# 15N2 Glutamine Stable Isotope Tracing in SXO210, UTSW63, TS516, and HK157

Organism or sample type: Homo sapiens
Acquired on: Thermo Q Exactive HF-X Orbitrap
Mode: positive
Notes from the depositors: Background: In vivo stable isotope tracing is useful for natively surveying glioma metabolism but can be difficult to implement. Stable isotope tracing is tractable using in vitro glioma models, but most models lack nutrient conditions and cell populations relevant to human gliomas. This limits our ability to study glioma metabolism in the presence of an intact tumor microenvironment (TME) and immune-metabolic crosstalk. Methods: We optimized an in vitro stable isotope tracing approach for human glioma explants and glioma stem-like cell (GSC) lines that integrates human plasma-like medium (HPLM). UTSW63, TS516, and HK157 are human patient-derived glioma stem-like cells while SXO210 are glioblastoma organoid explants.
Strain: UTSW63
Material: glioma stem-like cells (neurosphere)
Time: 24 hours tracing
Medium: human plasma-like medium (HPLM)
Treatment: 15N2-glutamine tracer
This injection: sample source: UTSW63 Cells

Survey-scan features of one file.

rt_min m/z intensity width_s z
7.82 428.035 3.3e5 6 -
7.84 131.047 1.9e8 5 1
7.84 365.104 4.3e6 6 1
7.84 103.065 2.8e6 6 -
7.84 250.050 1.3e6 6 -
7.84 686.095 7.8e5 8 1
7.84 227.047 5.4e5 3 -
7.84 95.060 4.0e5 17 -
7.84 227.944 3.4e5 6 -
7.86 187.026 3.2e6 5 -
7.86 171.052 3.0e6 6 1
7.86 96.921 7.5e5 10 -
7.86 112.895 6.8e5 9 -
7.88 193.034 9.5e5 6 -
7.88 209.007 7.6e5 6 -
7.90 149.070 6.7e7 3 -
7.92 89.071 1.4e6 12 -
7.98 133.060 1.9e6 7 -
7.98 165.050 3.4e5 143 -
7.98 155.042 3.1e5 6 -
8.00 118.061 5.2e6 7 1
8.02 122.081 1.2e7 12 -
8.04 118.061 9.7e6 7 1
8.04 76.039 4.2e6 8 1
8.04 184.026 6.5e5 6 -
8.06 206.055 6.2e6 9 1
8.06 389.119 1.1e6 6 -
8.06 75.055 5.4e5 29 -
8.06 405.093 2.9e5 6 -
8.07 184.073 1.8e8 8 1
8.07 367.138 1.5e7 5 1
8.07 262.050 1.1e7 7 1
8.07 222.028 4.5e6 7 1
8.07 86.096 1.4e6 7 -
8.07 427.104 1.2e6 5 1
8.07 124.999 9.8e5 7 -
8.07 395.159 7.6e5 7 1
8.07 98.984 5.1e5 7 -
8.07 340.027 3.8e5 9 -
8.07 284.031 3.4e5 10 -
8.07 263.049 2.9e5 7 1
8.09 513.137 6.2e5 7 -
8.11 308.090 2.4e7 8 1
8.11 309.087 4.0e6 8 1
8.11 216.062 1.4e6 8 -
8.11 106.049 1.3e6 3 -
8.11 238.044 3.7e5 9 -
8.11 179.048 3.7e5 9 -
8.13 331.069 8.6e5 10 -
8.15 330.072 5.7e6 9 1
8.15 346.046 4.3e6 9 1
8.15 106.050 3.0e6 5 -
8.15 347.043 7.6e5 9 1
8.15 352.053 6.1e5 10 -
8.15 368.027 4.0e5 9 -
8.15 390.009 3.2e5 9 -
8.17 84.044 9.7e6 3 -
8.17 130.050 9.4e6 3 -
8.17 176.102 5.9e6 3 1
8.17 85.041 1.9e6 3 -
8.19 374.035 3.6e5 10 -
8.19 85.028 3.2e5 5 -
8.21 148.060 1.1e8 5 1
8.21 149.057 2.6e7 5 1
8.21 176.103 1.1e7 5 1
8.21 159.076 5.9e6 7 1
8.21 214.058 3.0e6 8 1
8.21 104.107 2.3e6 13 -
8.21 250.050 2.1e6 16 1
8.21 381.078 6.2e5 15 -
8.23 148.060 1.2e8 7 1
8.23 84.044 2.4e7 6 1
8.23 130.050 2.1e7 6 1
8.23 212.094 7.0e6 16 1
8.23 102.055 5.4e6 7 1
8.23 149.063 4.9e6 3 1
8.23 85.041 4.6e6 9 1
8.23 131.046 3.4e6 7 1
8.23 198.084 2.7e6 6 1
8.23 170.042 8.8e5 7 -
8.23 103.052 8.0e5 7 -
8.23 186.016 6.3e5 7 -
8.23 234.076 6.2e5 9 1
8.23 113.070 4.7e5 9 -
8.23 193.021 3.7e5 9 -
8.23 210.078 3.1e5 13 -
8.23 80.049 3.1e5 9 -
8.23 171.112 3.0e5 9 -
8.25 192.024 2.3e6 8 1
8.25 207.997 1.0e6 8 -
8.25 361.058 4.2e5 7 -
8.25 399.014 2.8e5 7 -
8.27 122.081 1.0e7 12 -
8.27 365.104 9.7e5 21 -
8.28 104.107 4.8e6 5 -
8.32 134.044 1.0e6 3 -
8.32 75.055 4.4e5 8 -
8.32 490.109 3.5e5 9 1
8.34 489.112 4.2e5 9 -
8.36 134.045 3.1e6 5 1
8.36 135.041 4.2e5 6 -
8.36 178.008 3.5e5 6 -
8.38 122.081 9.2e6 15 -
8.38 104.107 6.4e6 6 -
8.40 315.078 1.1e6 8 1
8.40 88.075 8.1e5 52 -
8.40 368.999 2.9e5 9 -
8.42 331.044 3.3e6 9 1
8.42 118.086 2.1e6 54 -
8.42 353.025 9.8e5 9 1
8.44 104.107 7.7e6 7 -
8.44 144.927 5.1e5 26 -
8.46 128.953 4.3e5 26 -
8.52 104.107 7.7e6 6 1
8.54 212.052 3.1e5 7 1
8.58 104.107 7.4e6 11 -
8.58 142.026 5.3e6 11 1
8.58 164.008 1.4e6 9 1
8.58 185.990 6.3e5 11 -
8.58 201.963 5.8e5 9 -
8.62 83.060 7.5e5 27 -
8.67 346.008 3.7e5 12 1
8.69 399.143 1.5e6 17 1
8.71 339.037 1.3e6 8 1
8.71 203.052 4.0e5 6 -
8.71 376.992 3.6e5 19 1
8.71 361.018 3.5e5 9 1
8.73 317.055 9.7e6 10 1
8.75 198.037 1.5e6 6 1
8.77 263.123 1.4e6 8 1
8.77 214.010 4.0e5 6 -
8.77 528.089 2.9e5 8 1
8.79 122.081 9.8e6 24 -
8.79 250.050 2.0e6 13 1
8.79 216.013 9.9e5 8 -
8.79 234.076 9.8e5 10 -
8.79 249.998 7.9e5 8 -
8.79 114.066 5.4e5 7 -
8.81 212.043 2.3e7 7 1
8.81 106.086 1.1e7 8 -
8.81 184.073 2.2e6 13 1
8.81 132.076 1.1e6 8 -
8.81 234.024 1.1e6 8 1
8.81 237.995 4.8e5 7 -
8.81 423.077 4.1e5 7 -
8.83 212.094 5.4e6 17 1
8.83 223.074 4.6e5 9 1
8.87 315.079 1.7e7 10 1
8.87 331.053 1.4e6 9 1
8.89 293.097 2.5e6 7 1
8.89 204.086 1.6e6 9 1
8.89 355.010 1.5e6 8 1
8.89 138.054 1.1e6 9 1
8.89 205.083 8.2e5 9 1
8.89 426.989 6.3e5 10 1
8.89 139.051 6.2e5 7 -
8.89 608.086 6.2e5 9 -
8.89 630.068 6.1e5 10 -
8.89 609.083 5.2e5 9 1
8.89 631.065 4.4e5 10 1
8.89 359.006 4.4e5 8 -
8.89 652.050 3.5e5 10 -
8.91 186.075 7.5e5 9 1
8.91 187.072 4.8e5 8 -
8.91 405.008 3.0e5 9 -
8.92 106.086 1.3e7 8 1
8.94 350.014 3.4e6 10 1
8.94 88.075 1.7e6 21 -
8.94 139.051 4.1e5 5 -
8.96 371.996 7.5e5 11 1
8.96 349.016 3.6e5 8 -
9.04 118.086 2.2e6 7 -
9.04 89.071 1.7e6 35 -
9.08 75.055 4.9e5 14 -
9.08 160.901 3.5e5 11 -
9.14 104.070 5.8e5 27 -
9.16 122.081 6.9e6 5 -
9.18 160.901 3.6e5 15 -
9.28 88.076 7.5e5 13 -
9.34 118.086 2.2e6 18 -
9.36 122.081 7.9e6 7 -
9.37 89.071 1.9e6 18 -
9.37 75.055 5.4e5 18 -
9.39 149.023 4.7e5 308 -
9.43 122.081 7.2e6 11 -
9.43 118.086 2.2e6 15 -
9.49 405.008 5.1e5 12 1
9.55 122.081 6.9e6 6 -
9.57 88.076 7.7e5 13 -
9.59 89.071 1.8e6 5 -
9.63 160.901 4.1e5 21 -
9.69 89.071 1.9e6 7 -
9.71 83.060 6.6e5 25 -
9.73 114.091 4.8e5 323 -
9.81 613.156 6.2e5 11 1
9.81 83.060 5.7e5 5 -
9.83 118.086 2.2e6 22 -
9.84 88.075 7.5e5 18 -
9.86 122.081 7.6e6 13 -
9.86 508.001 8.3e5 14 -
9.86 529.970 5.1e5 15 1
9.88 171.149 6.2e5 63 -
10.00 122.081 7.8e6 11 -
10.00 75.055 4.6e5 191 -
10.02 89.071 1.9e6 15 1
10.02 144.927 1.0e6 79 -
10.02 128.953 9.8e5 67 -
10.02 83.060 7.0e5 48 -
10.06 160.901 4.7e5 21 -
10.14 90.091 4.2e5 26 1
10.24 349.060 3.4e5 8 -
10.26 327.079 2.5e6 8 1
10.26 305.097 1.2e6 8 1
10.26 148.060 5.2e5 8 1
10.26 84.044 3.3e5 11 -
10.26 328.076 3.0e5 9 -
10.28 122.081 8.0e6 11 -
10.29 343.053 1.5e6 9 1
10.29 104.070 5.5e5 302 -
10.33 308.090 4.2e5 8 1
10.35 315.079 6.0e6 7 1
10.35 293.097 4.3e6 5 1
10.35 142.938 1.0e6 7 -
10.35 158.912 5.7e5 7 -
10.35 263.086 5.2e5 6 1
10.35 278.861 3.4e5 7 -
10.35 331.053 3.2e5 7 1
10.35 262.887 3.1e5 7 -
10.37 164.920 5.5e5 11 -
10.37 180.894 5.3e5 9 -
10.37 196.868 2.9e5 9 -
10.39 122.081 8.4e6 8 -
10.39 88.075 7.6e5 27 -
10.41 118.086 2.3e6 22 -
10.47 78.955 3.3e5 55 -
10.53 118.086 2.3e6 8 -
10.53 128.953 9.7e5 19 -
10.53 171.149 5.7e5 22 -
10.53 132.076 4.5e5 4 -
10.59 122.081 6.6e6 7 -
10.59 144.927 1.2e6 132 -
10.59 160.901 4.9e5 36 -
10.65 89.071 2.2e6 18 -
10.67 88.075 7.4e5 32 -
10.67 186.033 4.6e5 39 -
10.71 83.060 6.4e5 16 -
10.71 149.023 4.1e5 73 -
10.74 89.071 1.8e6 9 1
10.76 118.086 2.2e6 6 -
10.76 186.034 5.0e5 5 -
10.92 186.034 5.7e5 12 -
10.92 83.060 5.5e5 9 -
10.92 132.076 2.9e5 4 -
10.94 171.149 5.5e5 20 -
11.00 122.081 6.6e6 7 -
11.06 132.076 5.3e5 5 -
11.10 122.081 6.8e6 18 -
11.23 122.081 6.3e6 6 -
11.25 171.149 5.9e5 27 -
11.31 160.901 4.1e5 137 -
11.33 132.076 5.5e5 9 -
11.37 83.060 4.7e5 5 -
11.43 122.081 7.2e6 22 -
11.53 118.086 2.3e6 7 -
11.53 89.071 2.0e6 14 1
11.54 122.081 7.0e6 8 -
11.54 171.149 5.5e5 9 -
11.62 171.148 5.8e5 26 -
11.68 88.075 7.4e5 57 -
11.72 133.097 9.2e5 16 1
11.72 74.060 3.8e5 344 -
11.74 118.086 2.4e6 16 -
11.74 89.071 2.1e6 9 -
11.74 116.070 8.6e5 21 1
11.80 122.081 7.5e6 7 -
11.88 122.081 7.2e6 19 -
11.92 89.071 2.2e6 5 -
11.95 89.071 1.9e6 7 1
12.01 122.081 6.3e6 7 -
12.13 89.071 2.0e6 7 -
12.23 171.148 5.6e5 43 -
12.23 162.034 3.2e5 46 -
12.28 83.060 4.7e5 7 -
12.46 122.081 7.1e6 7 -
12.46 83.060 4.1e5 8 -
12.48 131.081 4.1e5 303 -
12.50 122.081 7.1e6 5 -
12.60 122.081 7.8e6 11 -
12.60 250.050 5.4e5 249 -
12.60 162.034 4.0e5 34 -
12.64 322.076 5.5e5 11 1
12.64 344.057 4.8e5 11 -
12.69 89.071 2.2e6 16 -
12.75 149.023 4.5e5 171 -
12.77 83.060 3.8e5 6 -
12.79 147.112 1.1e6 19 1
12.79 130.086 4.6e5 21 -
12.87 122.081 7.7e6 11 -
12.89 84.081 3.6e5 20 -
13.08 118.086 2.3e6 8 -
13.10 122.081 8.1e6 6 -
13.14 118.086 2.4e6 9 -
13.20 144.927 6.4e5 57 -
13.20 162.034 5.1e5 27 -
13.26 122.081 7.9e6 12 -
13.28 118.086 2.6e6 21 -
13.28 204.044 1.8e6 74 -
13.36 89.071 2.4e6 34 -
13.40 175.119 9.8e6 25 1
13.41 162.034 6.0e5 14 -
13.43 375.936 3.7e5 184 -
13.57 171.149 5.5e5 34 -
13.69 122.081 8.7e6 13 -
13.71 162.034 6.5e5 14 -
13.75 447.114 3.3e5 226 -
13.78 390.876 3.2e5 153 -
13.82 122.081 7.7e6 9 -
13.82 118.086 2.5e6 18 -
13.82 89.071 2.2e6 11 1
13.88 118.086 2.2e6 8 -
13.94 222.000 4.4e5 140 -
13.94 150.112 3.2e5 334 -
13.98 131.081 4.6e5 85 -
14.08 122.081 8.1e6 13 -
14.12 89.071 2.4e6 13 -
14.17 171.148 5.3e5 55 -
14.17 452.879 3.2e5 172 -
14.21 89.071 2.3e6 18 -
14.23 122.081 8.2e6 14 -
14.27 128.953 5.0e5 55 -
14.29 463.145 3.7e5 237 -
14.31 118.086 2.6e6 12 -
14.33 95.060 3.7e5 229 -
14.37 445.118 1.7e6 297 1
14.37 462.145 1.2e6 301 -
14.37 221.083 4.2e5 221 -
14.39 122.081 8.3e6 11 -
14.39 186.034 4.1e6 129 -
14.39 204.044 2.4e6 69 -
14.39 374.902 4.3e5 148 1
14.45 122.081 7.2e6 5 -
14.45 144.927 4.7e5 8 -
14.47 429.087 6.8e5 301 -
14.49 118.086 2.4e6 5 -
14.49 162.034 7.5e5 47 -
14.82 221.084 3.9e6 11 1
14.82 371.100 3.2e6 11 1
14.82 295.102 1.9e6 11 1
14.82 355.069 1.0e6 11 1
14.82 402.178 7.2e5 11 1
14.82 225.042 6.8e5 13 -
14.82 369.121 5.2e5 12 1
14.82 311.133 5.0e5 11 1
14.82 385.152 4.6e5 12 1
14.82 81.070 4.5e5 11 -
14.82 222.083 4.0e5 11 -
14.82 137.132 3.9e5 11 1
15.00 81.070 4.9e5 7 -
15.12 81.045 7.6e5 5 -
15.12 84.081 5.0e5 5 -
15.23 81.070 8.7e5 14 -
15.23 137.132 8.4e5 25 -
15.45 239.094 2.9e6 41 -
15.45 186.033 1.4e6 6 -
15.45 149.044 9.6e5 6 -
15.47 221.084 1.8e7 12 1
15.47 371.100 9.5e6 13 -
15.47 355.069 3.3e6 12 -
15.47 222.083 1.8e6 12 -
15.47 207.032 1.5e6 10 1
15.47 311.133 1.2e6 33 1
15.47 328.160 5.6e5 33 -
15.47 209.011 4.6e5 10 -
15.47 357.065 4.0e5 13 -
15.48 225.042 2.7e6 12 1
15.48 223.063 1.4e6 10 -
15.48 114.073 1.1e6 14 1
15.48 124.087 7.8e5 5 -
15.48 81.044 4.9e5 13 -
15.48 98.071 4.1e5 7 -
15.48 188.091 4.0e5 10 1
15.50 296.101 9.4e5 13 1
15.50 119.081 3.9e5 13 -
15.52 295.102 9.5e6 12 1
15.52 369.121 3.9e6 10 1
15.52 372.099 1.9e6 14 -
15.52 81.070 1.7e6 12 1
15.52 137.132 1.5e6 12 1
15.52 373.097 1.2e6 15 1
15.52 403.178 9.1e5 10 -
15.52 219.026 5.8e5 9 -
15.52 356.068 5.4e5 12 -
15.52 139.111 4.7e5 12 1
15.52 313.112 3.7e5 13 -
15.52 240.094 3.5e5 37 1
15.54 385.152 2.9e6 12 1
15.54 74.060 7.8e5 12 -
15.54 404.175 6.2e5 12 -
15.54 145.007 3.3e5 10 -
15.54 102.091 2.9e5 10 -
15.56 281.050 1.3e6 10 -
15.56 248.058 8.2e5 10 1
15.56 149.023 5.3e5 9 -
15.56 431.083 3.2e5 9 1
15.56 341.017 2.9e5 9 -
